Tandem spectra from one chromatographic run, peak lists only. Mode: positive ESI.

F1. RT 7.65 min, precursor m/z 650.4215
163.002 15
201.161 16
226.953 21
239.055 15
321.244 16
324.831 16
325.282 18
348.223 17
361.233 17
362.945 17
474.973 18
495.786 17
546.808 14
585.833 21
640.965 16
647.390 20
647.462 67
647.881 17
648.412 32
648.471 40
648.544 16
650.418 100

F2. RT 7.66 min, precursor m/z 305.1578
97.993 8
107.067 9
137.134 10
204.813 7
247.136 9
247.975 2
271.289 10
286.170 8
299.185 12
301.759 11
303.202 9
305.158 100

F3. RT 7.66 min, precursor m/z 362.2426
90.978 15
158.972 10
204.079 16
226.951 15
227.953 11
233.008 10
263.114 7
268.888 14
277.052 20
286.200 19
318.148 14
319.111 8
341.199 16
360.228 12
360.315 5
360.369 13
362.239 100

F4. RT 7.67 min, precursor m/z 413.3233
109.105 22
110.032 16
125.093 18
173.117 4
184.073 14
242.843 15
249.082 12
318.148 15
339.338 14
341.265 5
345.251 15
353.266 12
353.304 13
359.311 12
377.316 15
395.376 21
411.067 11
411.224 12
411.329 22
411.375 28
411.430 3
413.322 100

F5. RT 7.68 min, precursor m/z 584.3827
90.976 12
101.060 9
159.117 8
173.164 10
201.138 9
207.069 10
226.965 9
250.117 9
265.138 10
278.153 8
291.235 11
349.349 10
370.276 8
390.265 9
397.239 9
399.217 8
441.175 10
537.157 9
543.495 8
581.383 14
582.419 10
584.381 100

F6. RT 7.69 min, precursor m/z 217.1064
80.949 7
125.062 21
149.937 17
204.076 12
217.105 100

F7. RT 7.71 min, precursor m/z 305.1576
174.978 9
275.157 13
303.160 7
305.159 100

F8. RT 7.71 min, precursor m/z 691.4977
90.977 5
173.135 5
181.114 4
184.892 4
219.101 4
226.949 10
305.131 4
347.252 4
367.135 4
377.317 5
430.931 5
441.309 4
449.368 5
498.772 4
563.241 5
611.429 5
623.336 4
644.628 4
653.336 4
688.523 4
689.427 6
691.493 100

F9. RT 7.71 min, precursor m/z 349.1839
210.191 12
226.216 12
263.113 17
301.226 12
302.904 11
304.773 5
321.320 10
323.180 9
333.322 16
347.176 10
347.252 63
349.184 100

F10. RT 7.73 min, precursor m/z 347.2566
168.097 4
261.103 12
261.885 9
283.878 15
285.823 4
305.236 4
307.259 12
320.125 10
323.101 17
345.236 11
347.255 100

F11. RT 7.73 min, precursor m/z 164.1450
118.962 9
123.060 3
134.093 10
137.818 8
164.146 100

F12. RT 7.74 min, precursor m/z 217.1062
97.101 22
158.964 24
217.107 100

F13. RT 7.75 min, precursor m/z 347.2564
86.035 9
109.103 9
161.132 12
216.081 2
218.083 8
252.942 5
260.872 9
295.195 7
341.909 6
347.258 100

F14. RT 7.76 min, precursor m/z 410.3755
93.076 37
133.102 23
159.077 26
185.144 26
213.165 25
259.241 25
266.235 23
271.210 25
279.246 25
329.258 31
334.330 23
338.342 36
339.345 34
348.331 27
349.375 25
351.350 26
359.303 26
376.313 34
377.321 25
393.337 30
408.279 39
410.372 100

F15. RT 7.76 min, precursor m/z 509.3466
93.068 8
109.103 9
225.155 8
231.083 8
239.129 11
253.100 8
254.244 8
323.223 9
338.261 9
395.730 16
399.293 9
449.284 8
464.187 9
467.326 10
467.356 8
467.788 8
469.377 8
487.367 10
507.320 11
507.364 18
507.451 9
509.344 100

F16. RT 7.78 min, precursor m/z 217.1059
182.032 10
200.602 14
217.106 100

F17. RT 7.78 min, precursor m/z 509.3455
133.081 11
151.112 10
158.969 11
177.118 14
192.100 11
209.122 13
216.168 10
253.108 11
255.114 11
276.880 15
299.319 13
307.218 12
313.273 13
382.348 14
387.224 10
395.239 12
411.268 11
467.359 12
469.362 15
482.869 14
507.345 16
509.344 100

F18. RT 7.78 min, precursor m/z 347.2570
107.088 21
216.110 6
220.929 13
226.956 17
254.876 16
305.156 8
309.202 12
343.755 4
347.255 100

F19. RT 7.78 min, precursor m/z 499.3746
95.046 45
109.101 81
133.083 43
155.180 45
158.965 57
173.130 38
175.147 40
189.166 61
223.126 42
226.946 99
247.167 38
249.188 41
257.146 38
259.161 37
317.222 39
325.269 39
430.836 36
457.220 37
496.332 57
496.828 100
497.337 65
497.354 66

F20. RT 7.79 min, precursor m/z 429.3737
90.976 36
95.083 15
135.116 18
158.965 23
177.125 20
183.113 16
188.151 20
204.190 16
217.129 17
221.139 19
226.951 19
295.249 16
309.258 21
317.236 19
386.273 21
387.212 20
389.334 19
411.371 28
427.250 16
427.301 29
427.339 100
429.369 40

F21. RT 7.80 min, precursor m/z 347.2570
149.041 10
149.131 14
153.198 4
231.982 10
277.897 12
301.216 15
319.679 4
343.692 5
347.257 100

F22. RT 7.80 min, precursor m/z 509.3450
125.144 15
133.082 17
188.099 12
195.057 13
197.080 24
207.103 15
217.102 12
253.108 29
254.142 17
263.236 13
281.245 19
302.994 13
313.275 13
395.223 12
407.270 19
440.347 12
464.362 12
493.435 15
506.352 22
506.473 13
507.348 29
509.348 100

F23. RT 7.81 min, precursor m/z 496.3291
113.133 9
123.082 10
133.085 10
177.175 7
189.171 17
217.114 10
226.947 21
299.278 9
301.205 8
309.233 7
325.276 15
362.930 8
427.218 8
437.250 8
466.767 9
475.385 8
493.307 8
493.355 9
493.408 9
494.333 9
494.463 9
496.327 100

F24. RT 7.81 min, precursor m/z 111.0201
88.022 82
97.006 60
97.032 100
100.015 82

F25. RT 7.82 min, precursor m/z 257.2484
85.101 16
89.063 12
90.065 12
95.085 14
97.073 10
101.058 12
103.079 27
111.112 11
117.095 11
123.120 16
135.118 14
149.117 14
173.159 12
174.155 8
187.164 8
191.161 15
202.190 14
215.207 11
227.196 9
231.216 17
239.246 12
257.251 100

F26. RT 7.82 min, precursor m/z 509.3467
111.125 5
122.095 6
159.125 8
165.094 5
197.078 21
198.082 4
232.128 5
245.231 5
253.097 4
313.278 12
339.261 5
350.213 4
350.261 6
393.306 6
393.334 4
402.145 4
429.239 5
474.327 6
493.413 5
506.411 5
507.356 10
509.347 100

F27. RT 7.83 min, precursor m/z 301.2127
89.059 42
111.083 27
166.167 17
216.930 14
239.250 20
240.238 15
244.225 21
257.255 22
258.255 36
277.032 11
277.273 16
282.277 21
301.211 100

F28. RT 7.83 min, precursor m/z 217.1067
115.962 17
141.094 12
153.087 15
164.147 18
174.955 14
217.105 100

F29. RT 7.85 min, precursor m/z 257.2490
81.069 8
83.089 11
89.065 9
91.061 7
95.087 7
99.121 11
101.064 9
104.086 7
111.116 11
117.089 12
123.109 12
131.107 12
135.100 10
139.103 8
157.119 8
174.160 9
177.146 12
181.142 7
187.178 8
215.204 8
237.216 10
257.248 100

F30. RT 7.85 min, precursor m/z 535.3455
89.055 30
99.119 30
113.059 39
143.070 40
156.945 35
203.130 34
223.135 31
231.131 36
231.219 36
255.028 28
263.163 100
279.229 27
339.282 28
395.868 47
465.339 40
475.308 50
475.402 28
477.335 31
491.280 30
520.312 41
532.031 33
533.344 85

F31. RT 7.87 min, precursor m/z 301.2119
99.079 25
139.883 4
177.117 36
185.895 27
195.177 37
239.274 35
240.124 9
258.252 34
259.260 36
265.157 40
301.212 100

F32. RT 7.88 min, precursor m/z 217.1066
80.947 10
99.044 11
137.131 12
154.987 9
158.971 11
217.105 100

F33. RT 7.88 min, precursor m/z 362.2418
85.100 10
90.976 9
151.094 14
152.119 7
158.966 9
219.092 3
226.953 23
227.118 8
258.156 13
287.797 7
301.207 9
301.278 1
320.252 10
321.247 13
341.209 8
345.165 7
346.209 7
360.356 7
362.239 100

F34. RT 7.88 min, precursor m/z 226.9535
90.979 100
99.967 18
111.115 28
143.971 26
158.964 44
163.941 27
181.126 14
186.953 22
209.156 18
226.953 23

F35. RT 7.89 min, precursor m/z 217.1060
90.976 23
113.956 9
133.930 21
217.105 100

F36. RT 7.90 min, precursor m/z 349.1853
121.101 15
192.180 15
279.090 22
282.181 16
323.749 6
339.136 14
342.686 12
345.695 13
347.252 14
349.186 100

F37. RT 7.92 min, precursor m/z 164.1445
103.686 10
110.051 8
149.120 24
164.142 100

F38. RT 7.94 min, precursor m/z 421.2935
107.082 10
126.010 10
146.962 9
151.109 5
167.118 13
201.039 12
216.921 6
223.138 8
237.197 7
265.248 12
362.342 5
365.143 11
374.308 8
376.309 6
418.137 3
419.268 10
419.351 17
421.291 100

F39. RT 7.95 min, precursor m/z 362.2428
80.963 10
90.975 9
151.102 8
158.966 7
180.820 4
183.070 9
191.180 7
226.947 13
279.222 4
305.243 10
315.275 6
321.215 5
334.315 7
340.240 7
343.297 5
357.208 6
360.265 6
362.244 100

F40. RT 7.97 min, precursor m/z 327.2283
90.977 8
91.057 8
97.100 8
133.090 10
157.092 11
159.049 6
204.990 5
209.110 9
241.208 6
242.220 5
248.250 9
261.132 7
266.257 8
267.268 13
269.087 7
281.255 7
285.277 7
289.163 10
299.250 6
310.088 6
325.219 7
327.226 100

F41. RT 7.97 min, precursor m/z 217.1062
129.055 8
165.952 14
176.101 12
178.106 1
217.104 100

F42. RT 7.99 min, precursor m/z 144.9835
99.981 4
103.955 25
104.952 3
111.135 4
114.908 5
121.967 69
122.970 11
123.894 3
123.969 4
131.962 18
131.988 5
144.983 100

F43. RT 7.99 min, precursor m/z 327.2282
143.105 21
149.131 24
177.167 6
206.077 7
216.072 21
248.244 22
263.242 29
268.252 16
281.245 23
282.280 22
283.137 10
283.284 31
284.136 26
284.280 24
284.908 9
284.982 5
285.271 29
289.146 28
311.305 30
325.222 24
325.269 19
327.229 100

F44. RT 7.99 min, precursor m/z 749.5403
189.094 5
263.165 4
289.106 4
363.062 4
363.282 4
365.128 7
365.164 6
406.330 9
517.370 4
551.369 4
560.858 4
682.416 5
683.318 4
683.925 5
685.430 4
709.401 6
710.398 4
746.252 4
746.529 5
747.480 9
747.644 6
749.537 100

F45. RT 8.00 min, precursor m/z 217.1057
158.966 29
162.065 22
180.136 18
217.106 100

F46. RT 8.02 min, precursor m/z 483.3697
95.086 11
97.103 10
107.086 7
109.100 10
112.083 6
125.096 21
135.077 5
136.124 7
171.100 11
189.112 13
227.126 10
253.090 8
255.178 7
322.312 6
378.792 5
381.356 6
411.312 5
421.338 7
445.364 10
481.269 5
481.350 12
483.369 100

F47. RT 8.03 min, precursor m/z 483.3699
97.101 12
103.077 10
107.086 9
111.085 11
125.097 43
135.079 10
151.082 9
151.146 9
155.036 9
171.102 24
189.114 35
207.112 9
227.130 37
228.130 10
341.243 15
437.279 12
445.363 9
481.261 8
481.310 24
481.359 21
481.446 11
483.369 100

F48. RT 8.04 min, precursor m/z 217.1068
191.125 14
217.105 100

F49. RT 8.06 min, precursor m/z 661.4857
123.047 2
188.113 3
205.109 2
210.081 2
305.171 2
313.278 2
317.169 2
347.225 3
476.288 2
498.897 2
546.343 2
568.382 2
575.359 2
592.954 2
627.405 2
627.897 2
641.471 2
646.367 3
648.013 3
656.404 3
659.436 4
661.485 100

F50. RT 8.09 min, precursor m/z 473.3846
86.105 21
95.085 20
97.099 38
105.067 20
109.097 21
143.105 21
184.890 21
199.131 22
217.143 32
237.148 22
257.239 37
313.271 50
314.268 20
314.291 20
360.329 34
406.325 41
413.378 20
432.325 20
443.305 22
455.373 100
456.375 34
457.390 22

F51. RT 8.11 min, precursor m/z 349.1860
111.114 9
163.113 8
188.102 8
238.222 5
240.223 8
283.067 3
303.299 6
307.256 7
321.322 8
328.190 11
331.951 11
347.158 7
349.186 100

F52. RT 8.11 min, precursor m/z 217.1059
177.088 10
188.782 5
205.808 11
205.828 4
213.145 8
217.108 100

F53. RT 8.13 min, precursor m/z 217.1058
90.982 15
171.993 7
179.805 3
217.105 100

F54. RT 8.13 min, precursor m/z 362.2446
90.981 8
99.109 7
123.082 9
149.034 9
150.030 9
158.965 9
158.994 5
181.096 10
213.872 4
226.954 15
227.956 3
243.107 8
268.275 7
303.282 11
305.194 9
310.232 5
330.368 9
359.435 4
359.835 5
360.258 5
360.367 6
362.241 100

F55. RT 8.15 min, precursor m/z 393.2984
123.124 19
150.149 17
151.155 25
159.117 21
188.151 18
201.158 15
217.067 9
225.116 28
282.140 11
287.268 9
327.217 22
327.318 23
332.291 6
335.258 27
347.180 16
348.947 20
354.299 11
383.275 18
391.280 20
391.443 11
393.298 100

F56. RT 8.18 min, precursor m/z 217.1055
90.984 14
133.930 8
217.105 100

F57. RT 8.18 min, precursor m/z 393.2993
105.073 23
111.121 18
119.084 19
121.101 20
149.025 19
157.107 14
165.092 22
167.031 22
172.991 18
183.076 22
205.155 19
213.165 26
304.260 15
327.232 20
341.210 19
350.377 20
351.286 24
353.265 15
353.286 20
354.289 22
375.345 14
393.298 100

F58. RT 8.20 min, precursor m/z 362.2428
90.980 12
99.119 10
149.020 7
150.025 11
158.963 18
190.127 8
226.954 32
253.208 6
307.232 6
323.176 4
342.321 10
344.227 5
345.133 10
346.206 7
360.331 7
362.243 100

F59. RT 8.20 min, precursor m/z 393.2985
119.082 36
131.064 18
149.025 25
159.112 36
172.975 18
241.054 23
247.126 6
259.091 25
293.242 10
298.359 19
303.230 23
349.197 19
353.131 25
353.240 22
353.296 6
391.256 26
391.406 35
391.781 31
393.301 100

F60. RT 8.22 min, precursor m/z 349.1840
123.113 18
189.171 13
198.186 13
210.183 16
212.190 13
247.251 12
304.281 19
349.184 100

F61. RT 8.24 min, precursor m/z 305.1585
95.085 6
212.233 5
241.115 9
275.266 2
281.108 3
303.205 6
305.158 100

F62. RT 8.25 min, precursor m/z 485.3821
90.976 10
129.990 6
185.136 9
191.100 7
224.907 5
244.847 8
302.938 6
352.897 7
361.672 7
367.444 7
376.309 6
423.342 8
430.031 5
452.288 9
470.425 7
482.362 6
482.777 7
482.821 7
483.284 7
483.351 14
483.442 6
485.381 100

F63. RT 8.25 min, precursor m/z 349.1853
95.085 19
123.118 12
125.135 12
139.110 16
151.148 15
156.173 11
163.144 14
274.102 12
279.156 12
281.903 13
307.277 19
321.310 26
330.205 15
343.810 17
344.977 4
347.106 8
347.280 14
349.183 100

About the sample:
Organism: Homo sapiens
MS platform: maXis
Extract: ethanol-water (1:1)
Material: phone surface swab
Time: 4 months after first collection (Time2)
Method: maXis Impact, ESI positive
Study: Trace detection 10 volunteers 4 months later Time2
